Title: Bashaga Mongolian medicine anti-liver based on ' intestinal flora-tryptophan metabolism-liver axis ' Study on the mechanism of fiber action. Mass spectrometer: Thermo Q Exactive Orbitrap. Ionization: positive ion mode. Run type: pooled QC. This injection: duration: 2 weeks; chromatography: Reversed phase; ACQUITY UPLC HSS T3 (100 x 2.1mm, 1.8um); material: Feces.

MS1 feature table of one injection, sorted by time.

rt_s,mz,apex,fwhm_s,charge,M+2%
242,417.264,8.4e5,9,-,-
242,329.232,8.2e5,9,-,-
242,102.536,6.9e5,9,-,-
242,401.161,6.7e5,11,-,-
242,125.987,5.3e5,153,-,-
242,401.268,5.0e5,13,-,-
242,199.976,4.6e5,15,-,-
242,307.263,4.3e5,19,-,-
242,399.253,3.2e5,19,-,-
242,183.989,2.3e5,26,-,-
242,563.356,1.8e5,17,-,-
242,322.246,1.6e5,17,-,-
242,295.191,1.6e5,11,-,-
242,485.289,1.5e5,22,-,-
242,383.258,1.5e5,22,-,-
242,153.128,1.4e5,20,-,-
242,341.211,1.4e5,13,-,-
245,190.086,2.2e6,7,-,-
245,277.144,7.1e5,11,-,-
245,139.076,1.6e5,57,-,-
247,130.065,1.8e6,9,-,-
247,411.326,1.4e5,9,-,-
249,297.243,1.3e6,11,-,-
249,246.059,9.3e5,9,-,-
249,367.332,6.9e5,11,-,-
249,214.253,3.9e5,11,-,-
249,357.279,2.4e5,13,-,-
251,347.306,1.4e6,11,1,-
251,439.358,4.2e5,13,1,-
251,150.092,3.1e5,9,-,-
251,457.368,2.6e5,15,-,-
251,371.243,2.4e5,9,-,-
251,384.395,2.1e5,11,-,-
251,421.347,1.8e5,9,-,-
251,127.051,1.5e5,61,-,-
251,293.175,1.3e5,9,-,-
253,112.520,2.0e5,15,-,-
256,295.227,2.0e6,11,-,-
256,331.082,1.9e6,9,-,-
256,353.231,1.5e6,9,-,-
